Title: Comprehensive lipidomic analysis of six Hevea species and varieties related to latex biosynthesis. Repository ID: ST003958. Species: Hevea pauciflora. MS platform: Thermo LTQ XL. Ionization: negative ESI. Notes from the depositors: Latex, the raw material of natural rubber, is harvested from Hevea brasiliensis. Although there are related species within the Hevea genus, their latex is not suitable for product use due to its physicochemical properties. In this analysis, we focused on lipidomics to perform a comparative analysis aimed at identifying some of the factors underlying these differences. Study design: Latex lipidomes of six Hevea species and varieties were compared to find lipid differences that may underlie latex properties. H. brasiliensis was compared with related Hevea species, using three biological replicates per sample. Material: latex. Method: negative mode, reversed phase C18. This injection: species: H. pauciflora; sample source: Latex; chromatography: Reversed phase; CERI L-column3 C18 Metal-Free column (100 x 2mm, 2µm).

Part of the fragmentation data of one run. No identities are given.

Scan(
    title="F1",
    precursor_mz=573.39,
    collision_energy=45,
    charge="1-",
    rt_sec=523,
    Mz=[107.64,112.25,213.39,231.26,288.29,297.03,310.29,513.36,573.39],
    abundance=[38,36,41,35,85,33,42,73,100]
)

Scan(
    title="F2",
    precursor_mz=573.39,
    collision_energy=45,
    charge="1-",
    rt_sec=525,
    Mz=[104.29,114.87,117.89,119.20,122.93,137.23,240.18,267.34,288.29,343.69,367.56,542.67,554.59,573.39],
    abundance=[46,47,48,48,54,47,45,43,74,50,43,49,47,100]
)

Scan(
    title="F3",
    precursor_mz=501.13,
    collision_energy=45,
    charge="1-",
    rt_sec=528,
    Mz=[134.18,173.01,179.84,183.57,188.05,235.03,308.78,334.86,338.37,347.29,349.29,360.63,403.70,501.14],
    abundance=[22,22,23,22,21,21,27,23,21,19,20,20,25,100]
)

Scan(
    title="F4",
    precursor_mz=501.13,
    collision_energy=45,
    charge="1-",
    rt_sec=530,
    Mz=[133.83,195.27,272.66,361.36,376.84,501.13],
    abundance=[17,18,19,23,19,100]
)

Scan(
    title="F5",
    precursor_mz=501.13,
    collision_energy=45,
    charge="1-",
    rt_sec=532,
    Mz=[103.63,104.13,106.27,108.30,141.76,151.79,240.74,251.39,264.70,360.55,403.12,432.84,439.31,501.13],
    abundance=[20,19,16,16,19,20,17,19,20,17,17,16,20,100]
)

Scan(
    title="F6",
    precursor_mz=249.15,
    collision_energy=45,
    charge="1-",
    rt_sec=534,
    Mz=[103.57,104.38,111.45,114.18,115.46,117.82,121.06,121.97,158.61,172.45,178.76,246.77,249.15],
    abundance=[40,46,45,53,43,42,40,45,45,47,45,58,100]
)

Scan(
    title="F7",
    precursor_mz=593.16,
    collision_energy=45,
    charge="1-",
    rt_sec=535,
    Mz=[112.55,122.38,155.31,173.92,197.15,230.53,252.87,256.35,278.59,280.79,297.14,305.71,436.82,593.16],
    abundance=[30,27,28,25,27,28,25,24,27,30,28,28,29,100]
)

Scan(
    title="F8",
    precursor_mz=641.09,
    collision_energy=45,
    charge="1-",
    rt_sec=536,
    Mz=[102.75,107.23,112.44,118.58,122.51,149.59,157.15,169.36,177.13,184.35,229.64,519.56,574.15,589.54],
    abundance=[99,77,100,83,90,87,84,93,84,83,96,97,86,97]
)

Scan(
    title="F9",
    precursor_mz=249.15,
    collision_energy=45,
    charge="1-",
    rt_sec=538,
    Mz=[112.84,118.21,127.36,140.69,145.08,151.30,198.79,198.80,208.06,210.95],
    abundance=[79,81,99,89,91,77,100,97,91,90]
)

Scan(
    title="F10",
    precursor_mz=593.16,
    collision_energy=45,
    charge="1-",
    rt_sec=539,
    Mz=[104.40,104.53,110.03,116.97,128.45,134.74,169.95,222.44,290.45,306.73,351.25,516.29,547.78,593.16],
    abundance=[23,22,20,23,21,27,23,21,20,20,21,29,25,100]
)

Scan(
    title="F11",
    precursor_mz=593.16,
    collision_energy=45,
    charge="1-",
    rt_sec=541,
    Mz=[117.06,119.28,137.24,143.80,153.13,198.92,310.46,365.77,366.76,407.36,478.80,533.74,551.48,593.16],
    abundance=[28,33,28,30,28,36,31,30,31,28,33,28,35,100]
)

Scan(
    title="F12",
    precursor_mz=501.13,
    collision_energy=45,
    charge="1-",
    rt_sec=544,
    Mz=[102.90,219.56,246.87,253.49,339.21,404.60,409.94,427.22,440.56,501.13],
    abundance=[18,15,22,20,20,19,18,20,20,100]
)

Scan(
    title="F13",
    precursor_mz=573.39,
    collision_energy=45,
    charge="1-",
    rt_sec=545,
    Mz=[111.03,117.71,136.28,137.26,204.17,212.60,228.84,288.29,357.53,360.43,467.42,513.37,552.39,573.39],
    abundance=[12,12,12,14,14,14,14,91,12,15,13,100,15,85]
)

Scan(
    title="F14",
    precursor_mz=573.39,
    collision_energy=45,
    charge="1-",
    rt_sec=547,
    Mz=[102.99,103.43,106.85,121.26,134.36,160.54,180.77,195.26,207.65,235.97,288.29,455.78,513.37,573.39],
    abundance=[6,6,7,5,6,6,6,5,6,6,64,6,99,100]
)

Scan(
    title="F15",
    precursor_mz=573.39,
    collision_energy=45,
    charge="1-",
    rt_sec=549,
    Mz=[115.52,127.83,159.96,192.11,197.35,216.81,247.18,249.48,288.29,442.61,513.37,514.30,532.56,573.39],
    abundance=[5,5,5,5,5,5,5,5,58,5,100,5,6,80]
)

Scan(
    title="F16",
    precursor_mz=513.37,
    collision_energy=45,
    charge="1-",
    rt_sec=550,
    Mz=[102.30,126.61,133.27,155.19,157.94,163.62,168.00,172.80,185.89,186.54,191.60,288.29,410.60,513.37],
    abundance=[14,13,13,13,13,13,13,13,14,13,17,100,13,94]
)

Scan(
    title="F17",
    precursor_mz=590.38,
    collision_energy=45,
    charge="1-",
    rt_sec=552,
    Mz=[151.27,178.44,298.83,330.33,337.30,371.38,473.19,570.89],
    abundance=[89,85,100,83,81,88,92,92]
)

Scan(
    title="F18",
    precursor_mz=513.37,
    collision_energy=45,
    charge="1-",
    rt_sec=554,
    Mz=[113.08,137.00,141.30,288.29,289.52,295.39,299.37,513.37],
    abundance=[13,14,13,82,12,12,16,100]
)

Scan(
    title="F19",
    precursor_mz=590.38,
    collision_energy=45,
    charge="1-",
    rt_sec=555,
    Mz=[102.02,109.67,139.44,169.03,174.68,175.29,210.78,345.21,388.79,433.64,500.51,505.69,549.49,590.38],
    abundance=[42,43,43,43,42,41,42,46,40,43,40,42,47,100]
)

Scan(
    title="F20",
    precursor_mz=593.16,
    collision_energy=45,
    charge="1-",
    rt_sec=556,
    Mz=[108.09,127.42,131.53,150.86,157.23,193.66,198.97,238.00,240.23,263.48,308.78,355.79,469.52,593.16],
    abundance=[29,29,27,26,32,28,30,27,31,25,38,30,28,100]
)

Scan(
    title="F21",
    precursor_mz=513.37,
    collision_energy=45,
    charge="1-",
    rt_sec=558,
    Mz=[118.18,145.97,150.66,163.38,164.44,227.19,245.52,286.82,288.29,289.26,304.28,353.70,368.01,513.36],
    abundance=[32,34,32,37,31,33,35,39,59,38,30,43,34,100]
)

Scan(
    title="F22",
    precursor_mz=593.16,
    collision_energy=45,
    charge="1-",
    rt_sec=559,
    Mz=[105.64,105.66,120.69,124.46,141.70,149.99,168.65,207.17,235.29,254.98,311.16,420.88,527.55,593.16],
    abundance=[20,20,22,20,20,20,20,23,22,21,24,22,21,100]
)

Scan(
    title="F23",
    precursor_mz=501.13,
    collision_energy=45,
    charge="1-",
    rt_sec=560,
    Mz=[113.41,123.31,170.26,205.33,210.14,301.52,412.03,501.13],
    abundance=[21,23,23,22,22,29,19,100]
)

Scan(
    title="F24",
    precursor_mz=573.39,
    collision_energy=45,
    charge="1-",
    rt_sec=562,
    Mz=[117.40,222.39,266.88,288.29,349.83,356.98,370.87,433.11,497.61,513.37,573.39],
    abundance=[29,26,22,76,24,25,23,21,23,100,83]
)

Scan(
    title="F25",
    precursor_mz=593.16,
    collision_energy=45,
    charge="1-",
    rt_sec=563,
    Mz=[102.11,114.64,118.21,127.40,129.57,153.11,178.70,185.21,223.26,293.49,350.31,389.04,491.35,593.16],
    abundance=[34,37,37,39,38,34,39,35,42,34,35,36,35,100]
)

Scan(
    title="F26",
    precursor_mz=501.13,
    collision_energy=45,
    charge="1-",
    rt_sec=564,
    Mz=[100.06,112.33,123.32,136.17,138.51,150.34,159.48,163.01,190.38,388.86,402.88,501.13],
    abundance=[19,26,21,19,18,23,21,17,22,18,20,100]
)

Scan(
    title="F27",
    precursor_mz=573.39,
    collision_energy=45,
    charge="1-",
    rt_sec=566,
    Mz=[130.60,135.39,150.48,254.58,281.67,288.29,352.88,373.53,419.23,420.56,513.37,570.60,573.38],
    abundance=[28,32,27,29,38,73,29,29,32,33,91,36,100]
)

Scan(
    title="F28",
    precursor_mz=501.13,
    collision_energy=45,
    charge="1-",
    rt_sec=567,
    Mz=[101.11,108.69,148.17,162.60,174.62,190.17,193.41,226.79,274.61,379.03,437.82,501.13],
    abundance=[22,20,23,25,23,25,23,21,20,21,22,100]
)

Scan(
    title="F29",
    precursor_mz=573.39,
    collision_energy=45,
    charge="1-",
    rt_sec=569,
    Mz=[111.55,135.04,150.81,151.62,179.45,189.76,212.83,235.39,288.29,303.91,345.29,475.84,513.36,573.39],
    abundance=[40,34,34,35,35,35,35,35,59,34,40,40,85,100]
)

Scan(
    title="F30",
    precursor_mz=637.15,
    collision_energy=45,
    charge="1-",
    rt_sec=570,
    Mz=[124.54,128.58,137.64,139.20,161.10,213.31,343.23,383.94,395.84,637.15],
    abundance=[43,41,46,44,40,37,45,47,42,100]
)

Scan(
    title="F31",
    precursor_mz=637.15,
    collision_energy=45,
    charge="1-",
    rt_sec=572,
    Mz=[105.76,118.30,120.09,126.22,140.09,151.30,164.16,175.60,246.07,348.39,561.58,637.14],
    abundance=[63,57,56,64,56,58,63,53,72,64,58,100]
)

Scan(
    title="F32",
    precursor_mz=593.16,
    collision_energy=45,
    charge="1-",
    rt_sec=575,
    Mz=[110.25,118.54,119.44,122.77,153.94,169.74,192.39,193.50,208.73,310.18,357.95,407.35,416.28,593.17],
    abundance=[35,34,39,38,37,35,37,40,39,33,41,38,41,100]
)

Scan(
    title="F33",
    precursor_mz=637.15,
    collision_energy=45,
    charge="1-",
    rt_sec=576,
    Mz=[113.09,138.29,144.46,203.13,301.73,357.43,402.29,534.85,637.15],
    abundance=[54,53,54,59,61,62,57,55,100]
)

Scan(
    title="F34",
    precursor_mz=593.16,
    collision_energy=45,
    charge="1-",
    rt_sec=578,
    Mz=[109.57,113.43,151.54,170.50,190.45,210.73,221.34,261.51,290.10,347.05,465.96,468.58,586.05,593.16],
    abundance=[19,21,22,20,21,20,20,20,22,22,22,22,22,100]
)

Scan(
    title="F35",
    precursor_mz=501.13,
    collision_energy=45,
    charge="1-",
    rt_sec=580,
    Mz=[128.91,133.22,171.63,175.17,176.35,197.52,225.74,229.10,234.99,238.50,435.74,450.99,492.88,501.14],
    abundance=[32,22,24,25,21,24,25,22,24,27,24,24,24,100]
)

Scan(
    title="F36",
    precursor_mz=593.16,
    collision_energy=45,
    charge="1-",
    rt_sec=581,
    Mz=[101.65,105.10,110.22,199.25,200.51,206.43,210.17,416.39,461.79,462.31,469.58,498.43,568.83,593.16],
    abundance=[21,22,22,26,23,19,22,24,25,23,23,26,21,100]
)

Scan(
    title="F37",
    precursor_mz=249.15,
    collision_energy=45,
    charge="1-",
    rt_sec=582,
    Mz=[101.50,110.06,140.03,142.91,155.31,171.77,176.07,198.05,209.48],
    abundance=[78,100,72,81,90,89,84,87,78]
)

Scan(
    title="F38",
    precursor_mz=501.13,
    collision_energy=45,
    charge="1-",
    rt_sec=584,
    Mz=[103.33,103.77,105.32,128.47,128.64,131.22,132.37,170.69,223.56,263.95,309.29,394.83,501.13],
    abundance=[19,15,20,18,18,20,18,18,21,16,21,20,100]
)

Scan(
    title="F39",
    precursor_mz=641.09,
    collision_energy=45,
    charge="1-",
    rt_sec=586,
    Mz=[105.99,125.51,142.66,199.35,244.88,245.38,266.40,313.95,324.55,398.55,469.24,502.90,581.48,596.88],
    abundance=[83,100,89,94,96,83,88,89,94,94,85,83,84,84]
)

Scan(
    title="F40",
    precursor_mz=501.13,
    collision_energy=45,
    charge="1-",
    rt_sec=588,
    Mz=[105.25,108.81,109.09,115.03,126.93,130.58,141.46,226.18,251.44,265.94,274.76,437.16,486.03,501.14],
    abundance=[40,35,37,35,36,35,34,35,37,35,36,38,43,100]
)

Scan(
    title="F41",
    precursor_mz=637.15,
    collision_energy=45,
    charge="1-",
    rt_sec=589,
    Mz=[137.08,167.70,205.04,216.55,240.97,283.77,291.76,314.48,345.51,375.12,391.27,441.67,458.69,637.14],
    abundance=[72,59,62,68,63,65,60,66,62,66,63,64,61,100]
)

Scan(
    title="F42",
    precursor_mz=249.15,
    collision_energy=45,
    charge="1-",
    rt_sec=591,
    Mz=[104.04,104.51,134.75,141.18,143.47,154.28,167.16,167.84,201.86,214.46,224.43],
    abundance=[81,96,99,89,99,95,83,100,86,78,86]
)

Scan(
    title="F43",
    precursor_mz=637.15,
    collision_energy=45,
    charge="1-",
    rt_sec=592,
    Mz=[113.91,157.53,165.15,184.04,208.90,229.21,230.70,257.03,326.73,363.07,394.63,428.83,506.79,637.15],
    abundance=[46,50,51,50,48,51,48,46,46,46,54,46,50,100]
)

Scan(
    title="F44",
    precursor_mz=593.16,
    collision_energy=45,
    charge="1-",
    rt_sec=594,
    Mz=[103.09,117.92,133.76,159.04,199.72,204.68,220.39,248.41,258.23,260.09,593.16],
    abundance=[20,20,20,19,22,20,24,27,19,19,100]
)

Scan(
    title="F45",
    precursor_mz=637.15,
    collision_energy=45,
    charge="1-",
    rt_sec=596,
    Mz=[122.18,124.49,146.25,189.51,233.28,279.91,305.64,334.83,388.16,408.06,473.49,535.18,592.79,637.16],
    abundance=[52,54,71,49,50,50,50,60,68,53,50,48,50,100]
)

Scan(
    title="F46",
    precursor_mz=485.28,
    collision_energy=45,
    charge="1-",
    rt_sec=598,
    Mz=[108.72,116.08,117.28,168.01,261.02,284.26,298.85,318.64,485.28],
    abundance=[26,27,25,21,28,24,29,31,100]
)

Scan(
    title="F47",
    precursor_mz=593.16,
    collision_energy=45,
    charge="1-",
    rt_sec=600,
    Mz=[103.93,128.07,130.88,138.73,143.47,180.86,220.07,405.98,409.54,476.41,581.34,593.16],
    abundance=[32,31,31,36,27,28,38,31,38,35,29,100]
)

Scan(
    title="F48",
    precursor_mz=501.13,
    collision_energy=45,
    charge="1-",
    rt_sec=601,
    Mz=[127.30,136.48,138.26,150.75,163.32,168.15,208.37,209.97,215.31,244.82,269.14,447.92,452.38,501.13],
    abundance=[26,26,31,24,27,25,29,24,21,25,26,25,24,100]
)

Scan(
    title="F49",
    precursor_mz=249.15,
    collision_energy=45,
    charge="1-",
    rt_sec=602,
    Mz=[110.11,119.97,152.25,172.22],
    abundance=[94,100,90,89]
)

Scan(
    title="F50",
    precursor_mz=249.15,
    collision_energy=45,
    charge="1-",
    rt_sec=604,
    Mz=[100.88,114.29,117.04,132.92,166.50,169.27,174.97],
    abundance=[100,90,81,97,94,86,90]
)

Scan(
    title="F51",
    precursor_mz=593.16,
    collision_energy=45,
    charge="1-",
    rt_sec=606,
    Mz=[109.01,126.80,127.72,143.20,143.32,193.31,226.15,237.27,293.77,444.69,449.92,465.75,475.13,593.16],
    abundance=[30,36,31,33,35,37,31,29,30,31,32,34,35,100]
)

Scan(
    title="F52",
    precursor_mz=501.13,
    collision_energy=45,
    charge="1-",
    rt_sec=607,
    Mz=[173.22,182.63,198.15,222.60,245.44,251.84,326.67,356.44,356.83,378.11,386.95,393.26,404.61,501.13],
    abundance=[28,29,31,31,29,30,29,28,28,28,30,32,27,100]
)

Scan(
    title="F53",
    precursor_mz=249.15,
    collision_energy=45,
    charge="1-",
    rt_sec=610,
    Mz=[107.65,114.09,138.59,146.18,159.21,159.92,219.88,225.98,242.44,249.15],
    abundance=[36,31,32,30,31,30,33,29,41,100]
)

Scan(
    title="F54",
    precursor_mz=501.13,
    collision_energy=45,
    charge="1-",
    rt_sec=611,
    Mz=[102.58,113.22,116.47,146.28,200.54,204.52,205.40,208.80,371.83,399.84,422.78,429.64,466.98,501.13],
    abundance=[30,24,24,29,31,28,27,30,26,25,24,26,26,100]
)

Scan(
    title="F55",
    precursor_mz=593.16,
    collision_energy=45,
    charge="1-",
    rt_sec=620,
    Mz=[101.96,106.78,138.50,154.04,170.06,195.55,217.35,251.47,259.74,324.98,436.90,566.86,593.16],
    abundance=[22,19,20,17,16,23,21,17,21,17,16,20,100]
)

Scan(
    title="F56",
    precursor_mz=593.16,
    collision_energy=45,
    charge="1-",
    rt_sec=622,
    Mz=[103.18,107.00,120.91,122.88,123.18,145.02,216.66,253.60,285.05,342.63,454.55,591.52,593.16],
    abundance=[26,24,28,24,25,29,29,29,27,23,27,26,100]
)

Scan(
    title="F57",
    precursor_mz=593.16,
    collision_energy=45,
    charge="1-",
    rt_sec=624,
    Mz=[107.73,108.63,138.31,142.48,195.92,198.19,207.42,316.78,328.62,368.32,390.65,440.27,558.33,593.16],
    abundance=[21,22,30,28,25,25,22,22,21,24,29,24,21,100]
)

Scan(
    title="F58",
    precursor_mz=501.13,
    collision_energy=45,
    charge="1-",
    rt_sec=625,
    Mz=[108.78,118.96,127.57,145.72,152.54,198.33,208.76,244.45,331.57,415.60,443.03,444.83,453.57,501.13],
    abundance=[30,28,28,30,31,33,33,30,36,28,30,29,30,100]
)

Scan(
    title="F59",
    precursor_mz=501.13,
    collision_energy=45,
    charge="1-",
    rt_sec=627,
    Mz=[106.31,149.71,176.77,200.41,223.85,250.55,269.03,282.60,288.40,302.79,399.54,404.41,501.01,501.13],
    abundance=[30,26,29,27,29,26,25,28,26,30,25,30,28,100]
)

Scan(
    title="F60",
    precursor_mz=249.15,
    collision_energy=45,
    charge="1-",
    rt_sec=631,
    Mz=[112.41,116.59,159.67,167.13,171.21],
    abundance=[96,100,94,95,97]
)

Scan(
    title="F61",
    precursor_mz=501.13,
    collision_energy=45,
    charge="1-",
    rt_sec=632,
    Mz=[114.59,116.70,123.64,143.14,144.01,155.01,162.43,172.75,175.68,185.68,187.08,449.03,454.99,501.13],
    abundance=[22,22,23,22,22,28,23,23,23,21,22,22,22,100]
)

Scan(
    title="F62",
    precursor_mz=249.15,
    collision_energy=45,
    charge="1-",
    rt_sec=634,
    Mz=[101.14,105.72,109.57,110.32,163.05,166.35,211.68,218.88,249.15],
    abundance=[63,47,51,52,51,49,52,58,100]
)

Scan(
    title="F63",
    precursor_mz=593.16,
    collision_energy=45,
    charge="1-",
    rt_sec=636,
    Mz=[102.45,114.97,125.03,126.26,141.36,145.37,173.89,201.91,276.41,286.47,514.31,569.62,593.17],
    abundance=[30,33,30,33,34,37,33,34,30,28,34,33,100]
)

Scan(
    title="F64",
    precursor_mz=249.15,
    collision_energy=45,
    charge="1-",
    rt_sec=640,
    Mz=[100.15,109.97,153.00,153.63,168.29,170.82,177.26,180.27,189.51,206.31,239.87],
    abundance=[85,96,100,88,84,85,86,85,87,98,100]
)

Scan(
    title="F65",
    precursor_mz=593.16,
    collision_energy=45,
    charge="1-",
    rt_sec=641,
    Mz=[114.79,125.17,131.48,179.36,181.28,184.69,192.04,192.94,194.20,270.10,279.00,307.96,379.01,593.16],
    abundance=[25,23,24,24,22,24,25,23,22,20,22,21,24,100]
)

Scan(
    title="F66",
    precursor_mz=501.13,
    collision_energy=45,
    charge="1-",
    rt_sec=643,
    Mz=[109.46,117.58,124.15,124.24,195.10,203.13,215.28,226.71,239.36,241.53,253.00,341.62,456.40,501.14],
    abundance=[30,33,41,31,27,34,31,34,37,30,29,31,35,100]
)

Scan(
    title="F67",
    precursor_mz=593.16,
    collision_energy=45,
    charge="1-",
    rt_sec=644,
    Mz=[101.05,106.92,125.51,131.84,133.84,135.74,145.15,146.43,247.44,266.79,320.73,340.43,511.00,593.16],
    abundance=[25,29,26,24,26,28,29,25,27,24,23,24,28,100]
)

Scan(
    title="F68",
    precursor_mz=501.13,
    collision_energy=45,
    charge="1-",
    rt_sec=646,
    Mz=[102.56,104.97,113.18,114.55,128.22,157.29,175.63,176.87,317.17,336.68,501.13],
    abundance=[29,30,30,28,34,28,31,33,28,34,100]
)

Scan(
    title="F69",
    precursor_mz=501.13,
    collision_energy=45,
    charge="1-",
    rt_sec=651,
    Mz=[152.05,185.20,231.70,256.33,259.27,262.94,339.14,364.80,414.26,457.29,501.13],
    abundance=[19,20,19,21,17,20,17,17,18,18,100]
)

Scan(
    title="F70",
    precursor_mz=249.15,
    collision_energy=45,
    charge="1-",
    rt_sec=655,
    Mz=[103.77,136.89,166.23,168.00,245.89,249.15],
    abundance=[86,73,70,75,72,100]
)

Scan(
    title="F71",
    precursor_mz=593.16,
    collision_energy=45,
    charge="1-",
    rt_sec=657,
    Mz=[101.18,127.47,127.48,136.21,142.09,187.85,228.74,264.02,318.64,438.89,453.64,494.03,570.88,593.15],
    abundance=[20,19,19,20,21,22,22,19,21,19,20,22,27,100]
)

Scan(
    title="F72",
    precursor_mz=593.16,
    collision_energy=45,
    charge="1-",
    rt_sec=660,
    Mz=[102.54,104.68,113.05,142.30,148.76,172.23,196.68,268.21,401.82,476.85,535.71,540.97,593.15],
    abundance=[33,34,31,33,32,35,29,27,38,32,31,30,100]
)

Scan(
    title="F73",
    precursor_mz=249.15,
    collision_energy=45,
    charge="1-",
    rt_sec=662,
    Mz=[106.76,142.31,152.05,163.33,249.15],
    abundance=[79,77,73,73,100]
)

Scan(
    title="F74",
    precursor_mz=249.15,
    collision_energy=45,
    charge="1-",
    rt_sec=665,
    Mz=[111.67,117.50,119.92,160.97,162.05,189.08,231.14,244.88],
    abundance=[84,79,93,76,86,83,100,78]
)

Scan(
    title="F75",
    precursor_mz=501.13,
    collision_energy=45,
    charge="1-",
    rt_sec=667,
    Mz=[101.05,112.85,136.79,160.42,174.35,231.42,238.76,261.09,267.39,269.46,348.50,393.95,501.13],
    abundance=[30,27,26,31,26,29,26,26,26,26,30,28,100]
)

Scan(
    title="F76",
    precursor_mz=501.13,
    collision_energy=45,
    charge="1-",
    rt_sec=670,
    Mz=[104.02,130.21,143.13,143.19,151.16,154.65,220.45,241.10,284.72,341.83,368.35,381.36,442.37,501.13],
    abundance=[35,39,42,40,37,43,42,48,42,39,44,36,40,100]
)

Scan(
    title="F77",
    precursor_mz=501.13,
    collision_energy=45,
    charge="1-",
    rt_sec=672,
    Mz=[117.81,125.26,132.44,155.27,160.95,161.00,324.97,428.54,501.13],
    abundance=[24,21,31,24,24,23,28,22,100]
)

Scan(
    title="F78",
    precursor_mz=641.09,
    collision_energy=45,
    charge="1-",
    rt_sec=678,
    Mz=[123.74,154.96,156.85,172.64,196.03,226.33,229.87,235.87,280.58,355.37,487.90,531.79,568.58,598.73],
    abundance=[91,91,85,90,92,80,90,85,92,86,88,80,88,100]
)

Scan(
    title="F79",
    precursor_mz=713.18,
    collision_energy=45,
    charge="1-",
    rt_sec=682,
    Mz=[104.76,109.53,115.77,120.96,141.50,149.73,181.68,200.53,200.99,312.93,440.21,582.67,633.44,713.19],
    abundance=[91,80,78,80,78,73,84,74,74,85,83,82,80,100]
)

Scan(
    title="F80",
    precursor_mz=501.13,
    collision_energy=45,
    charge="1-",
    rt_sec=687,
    Mz=[100.66,103.28,113.08,123.52,256.93,259.27,385.22,388.76,501.13],
    abundance=[21,20,21,19,20,22,22,20,100]
)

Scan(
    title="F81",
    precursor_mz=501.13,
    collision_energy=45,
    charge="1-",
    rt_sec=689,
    Mz=[114.96,125.73,149.70,151.24,152.27,159.09,192.72,198.69,208.47,311.51,380.68,393.44,501.14],
    abundance=[22,23,27,23,27,25,24,29,23,25,30,24,100]
)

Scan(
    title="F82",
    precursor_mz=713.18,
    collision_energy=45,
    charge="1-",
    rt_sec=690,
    Mz=[100.91,105.84,108.51,151.75,236.20,256.30,275.30,296.52,303.35,483.03,483.08,511.14,669.19,713.18],
    abundance=[42,43,34,38,42,47,37,42,41,34,37,46,62,100]
)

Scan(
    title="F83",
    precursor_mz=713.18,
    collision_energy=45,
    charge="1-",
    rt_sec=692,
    Mz=[120.86,124.67,140.60,149.54,160.57,160.93,163.03,206.67,213.44,350.15,407.75,443.25,531.96,713.18],
    abundance=[55,44,45,41,48,48,45,41,50,45,45,48,42,100]
)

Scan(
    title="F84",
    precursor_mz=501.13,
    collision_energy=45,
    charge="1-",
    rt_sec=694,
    Mz=[149.66,174.95,215.54,219.44,252.81,287.00,291.09,323.39,359.58,501.13],
    abundance=[22,20,21,25,22,19,21,24,23,100]
)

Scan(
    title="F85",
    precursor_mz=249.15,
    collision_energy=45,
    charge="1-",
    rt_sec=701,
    Mz=[111.26,111.86,122.37,204.09,225.78,246.46],
    abundance=[88,89,87,82,97,100]
)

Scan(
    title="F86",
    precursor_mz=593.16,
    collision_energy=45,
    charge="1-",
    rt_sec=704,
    Mz=[105.99,119.80,127.01,133.52,135.15,142.46,150.70,184.39,187.47,294.84,316.94,443.18,484.62,593.16],
    abundance=[40,34,36,37,35,34,35,33,38,39,35,36,34,100]
)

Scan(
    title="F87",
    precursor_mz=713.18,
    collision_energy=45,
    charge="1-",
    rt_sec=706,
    Mz=[100.39,164.23,177.11,180.77,181.73,194.35,218.67,295.77,301.50,328.67,480.25,631.15,669.19,713.17],
    abundance=[28,27,28,26,28,26,26,27,27,29,28,26,48,100]
)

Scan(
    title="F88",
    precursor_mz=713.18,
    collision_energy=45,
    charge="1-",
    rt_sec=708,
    Mz=[122.09,127.46,156.44,163.31,167.31,232.47,270.21,336.56,452.89,559.24,591.64,669.20,683.51,713.18],
    abundance=[44,44,41,39,40,44,39,48,42,40,41,50,41,100]
)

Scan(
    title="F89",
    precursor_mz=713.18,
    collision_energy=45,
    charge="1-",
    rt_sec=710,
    Mz=[113.24,123.79,132.69,168.57,189.72,212.51,229.56,361.85,415.26,669.20,680.39,693.65,713.18],
    abundance=[30,30,29,32,25,33,25,27,27,41,28,26,100]
)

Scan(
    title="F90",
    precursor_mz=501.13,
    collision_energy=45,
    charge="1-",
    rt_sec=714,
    Mz=[108.31,111.65,113.95,115.61,147.05,153.28,250.13,264.95,300.19,360.39,386.33,402.23,441.61,501.13],
    abundance=[21,18,22,22,22,22,23,25,22,25,21,26,23,100]
)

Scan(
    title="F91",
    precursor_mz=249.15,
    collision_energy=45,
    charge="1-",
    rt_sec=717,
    Mz=[101.80,113.05,135.55,149.60,182.38,219.43],
    abundance=[88,100,91,92,80,90]
)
